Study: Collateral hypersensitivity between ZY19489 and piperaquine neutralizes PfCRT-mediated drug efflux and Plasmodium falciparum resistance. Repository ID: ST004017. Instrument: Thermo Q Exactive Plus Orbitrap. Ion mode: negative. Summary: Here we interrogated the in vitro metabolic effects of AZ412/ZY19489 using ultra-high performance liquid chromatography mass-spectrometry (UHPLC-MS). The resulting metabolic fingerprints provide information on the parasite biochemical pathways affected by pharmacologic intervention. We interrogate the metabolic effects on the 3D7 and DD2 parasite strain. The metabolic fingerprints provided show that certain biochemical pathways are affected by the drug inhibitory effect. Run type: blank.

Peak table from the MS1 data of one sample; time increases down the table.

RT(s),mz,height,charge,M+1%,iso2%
1166,408.279,8.8e4,-,-,-
1166,358.260,7.8e4,-,-,-
1166,279.161,7.5e4,-,-,-
1166,538.386,7.4e4,-,-,-
1166,361.250,6.5e4,-,-,-
1166,331.240,6.5e4,-,-,-
1166,317.200,6.2e4,-,-,-
1167,411.262,4.1e5,-,-,-
1167,373.312,2.6e5,-,-,-
1167,373.263,2.4e5,1,26,33
1167,482.283,1.3e5,-,-,-
1167,310.239,1.0e5,-,-,-
1167,334.186,8.5e4,-,-,-
1167,461.182,8.1e4,-,-,-
1167,481.285,7.7e4,-,-,-
1167,347.211,6.2e4,-,-,-
1168,697.540,2.6e5,1,44,-
1168,659.476,2.1e5,1,38,-
1168,575.418,1.3e5,-,-,-
1168,661.565,1.3e5,-,-,-
1168,438.250,8.2e4,-,-,-
1168,456.287,8.0e4,-,-,-
1168,702.519,4.1e5,1,43,-
1168,459.270,3.3e5,1,25,-
1168,428.313,3.2e5,1,25,-
1168,315.266,3.1e5,1,21,-
1168,311.235,2.9e5,1,19,-
1168,268.229,2.0e5,-,-,-
1168,332.271,1.9e5,-,-,-
1168,458.274,1.7e5,-,-,-
1168,400.282,1.3e5,-,-,-
1168,455.386,1.2e5,-,-,-
1168,337.287,1.0e5,-,-,-
1168,251.129,9.3e4,-,-,-
1168,435.250,8.9e4,-,-,-
1168,319.216,8.6e4,-,-,-
1168,371.219,8.2e4,-,-,-
1168,414.275,6.8e4,-,-,-
1168,341.282,5.9e4,-,-,-
1169,595.506,3.2e5,1,34,-
1169,636.460,2.8e5,1,34,-
1169,413.339,2.0e5,-,-,-
1169,277.145,2.0e5,-,-,-
1169,623.440,1.9e5,-,-,-
1169,448.326,1.9e5,-,-,-
1169,426.323,1.6e5,-,-,-
1169,401.266,1.2e5,-,-,-
1169,593.418,1.2e5,-,-,-
1169,447.330,1.1e5,-,-,-
1169,481.365,1.0e5,-,-,-
1169,369.247,9.3e4,-,-,-
1169,395.365,8.6e4,-,-,-
1169,625.435,8.1e4,-,-,-
1169,265.145,7.9e4,-,-,-
1169,345.154,7.8e4,-,-,-
1169,365.209,7.6e4,-,-,-
1169,631.481,7.6e4,-,-,-
1169,255.161,7.3e4,-,-,-
1169,423.360,7.2e4,-,-,-
1169,424.308,6.9e4,-,-,-
1169,438.359,6.6e4,-,-,-
1169,593.491,6.3e4,-,-,-
1169,509.360,2.5e5,1,31,-
1169,346.239,2.5e5,1,29,-
1169,546.355,1.2e5,-,-,-
1169,559.376,1.2e5,-,-,-
1169,580.397,1.1e5,-,-,-
1169,539.407,9.9e4,-,-,-
1169,329.198,9.0e4,-,-,-
1169,405.240,8.7e4,-,-,-
1169,345.204,8.3e4,-,-,-
1169,435.323,8.3e4,-,-,-
1169,493.365,7.4e4,-,-,-
1169,526.386,7.1e4,-,-,-
1169,580.434,6.8e4,-,-,-
1169,581.418,6.5e4,-,-,-
1170,582.486,2.1e5,1,34,-
1170,625.517,7.2e4,-,-,-
1170,329.209,4.8e5,-,-,-
1170,322.276,1.6e5,-,-,-
1170,404.245,1.5e5,-,-,-
1170,552.402,1.4e5,-,-,-
1170,353.198,1.1e5,-,-,-
1170,726.496,1.0e5,-,-,-
1170,464.302,8.2e4,-,-,-
1170,251.166,6.8e4,-,-,-
1170,418.261,6.4e4,-,-,-
1171,318.172,4.3e5,1,23,-
1171,293.188,3.4e5,-,-,-
1171,333.219,2.8e5,-,-,-
1171,406.224,2.2e5,-,-,-
1171,459.203,2.1e5,-,-,-
1171,263.213,1.7e5,-,-,-
1171,330.193,1.6e5,-,-,-
1171,496.340,1.6e5,-,-,-
1171,332.183,1.5e5,-,-,-
1171,368.292,1.1e5,-,-,-
1171,396.218,1.0e5,-,-,-
1171,293.224,9.9e4,-,-,-
1171,395.221,9.4e4,-,-,-
1171,391.225,9.3e4,-,-,-
1171,620.429,9.2e4,-,-,-
1171,376.233,7.6e4,-,-,-
1171,633.450,7.5e4,-,-,-
1171,348.195,7.4e4,-,-,-
1171,319.203,7.2e4,-,-,-
1171,507.344,6.6e4,-,-,-
1171,411.323,6.3e4,-,-,-
1171,365.281,6.2e4,-,-,-
1171,443.277,6.0e4,-,-,-
1171,340.286,5.9e4,-,-,-
1171,373.243,5.8e4,-,-,-
1172,409.271,4.2e5,1,22,-
1172,389.258,4.1e5,1,25,31
1172,276.197,1.7e5,-,-,-
1172,416.277,1.6e5,-,-,-
1172,256.229,1.3e5,-,-,-
1172,400.290,1.1e5,-,-,-
1172,377.209,7.1e4,-,-,-
1172,271.211,6.2e4,-,-,-
1172,470.397,5.9e4,-,-,-
1172,291.172,5.8e4,-,-,-
1172,441.261,5.6e4,-,-,-
1172,439.355,3.9e5,1,27,-
1172,302.234,3.4e5,1,20,-
1172,738.948,1.4e5,-,-,-
1172,456.259,1.0e5,-,-,-
1172,368.970,1.0e5,-,-,-
1172,486.356,8.6e4,-,-,-
1172,940.157,7.2e4,-,-,-
1172,357.192,5.9e4,-,-,-
1173,306.208,4.9e5,1,21,-
1173,250.145,3.8e5,-,-,-
1173,379.224,1.8e5,-,-,-
1173,499.376,1.6e5,-,-,-
1173,479.386,1.2e5,-,-,-
1173,279.172,1.2e5,-,-,-
1173,412.235,9.2e4,-,-,-
1173,483.381,9.2e4,-,-,-
1173,302.190,7.9e4,-,-,-
1173,320.208,7.8e4,-,-,-
1173,477.298,7.7e4,-,-,-
1173,406.279,7.1e4,-,-,-
1173,278.213,6.8e4,-,-,-
1173,267.208,6.5e4,-,-,-
1173,323.206,6.1e4,-,-,-
1173,356.264,6.0e4,-,-,-
1173,398.275,5.7e4,-,-,-
1173,322.186,4.6e5,-,-,-
1173,364.214,4.2e5,1,23,-
1173,363.230,3.0e5,1,25,-
1173,395.328,2.9e5,1,24,-
1173,382.224,2.6e5,-,-,-
1173,294.219,2.3e5,-,-,-
1173,321.189,2.0e5,-,-,-
1173,283.239,1.9e5,-,-,-
1173,346.224,1.6e5,-,-,-
1173,317.224,1.6e5,-,-,-
1173,403.190,1.5e5,-,-,-
1173,480.345,1.5e5,-,-,-
1173,424.235,1.1e5,-,-,-
1173,369.313,1.1e5,-,-,-
1173,420.240,1.0e5,-,-,-
1173,420.223,9.8e4,-,-,-
1173,361.214,9.0e4,-,-,-
1173,298.164,8.3e4,-,-,-
1173,298.239,8.3e4,-,-,-
1173,403.297,7.7e4,-,-,-
1173,320.200,7.5e4,-,-,-
1173,402.229,7.0e4,-,-,-
1173,443.313,6.9e4,-,-,-
1173,388.214,6.8e4,-,-,-
1173,509.396,6.7e4,-,-,-
1173,386.219,6.5e4,-,-,-
1173,479.313,6.4e4,-,-,-
1173,512.480,6.3e4,-,-,-
1173,461.266,6.3e4,-,-,-
1173,388.233,6.3e4,-,-,-
1173,597.413,6.1e4,-,-,-
1173,465.261,5.8e4,-,-,-
1174,288.218,4.6e5,1,19,-
1174,482.397,9.8e4,-,-,-
1174,340.250,6.2e4,-,-,-
1175,391.274,2.9e5,-,-,-
1175,309.171,1.8e5,-,-,-
1175,336.195,9.0e4,-,-,-
1175,537.391,8.7e4,-,-,-
1175,348.201,8.6e4,-,-,-
1175,484.376,6.8e4,-,-,-
1176,432.331,4.9e5,1,21,-
1176,378.229,3.3e5,1,24,-
1176,346.260,3.1e5,-,-,-
1176,362.218,2.3e5,-,-,-
1176,349.214,1.8e5,-,-,-
1176,608.538,1.2e5,-,-,-
1176,418.293,1.2e5,-,-,-
1176,361.221,1.0e5,-,-,-
1176,680.596,8.7e4,-,-,-
1176,740.511,8.4e4,-,-,-
1176,357.248,8.0e4,-,-,-
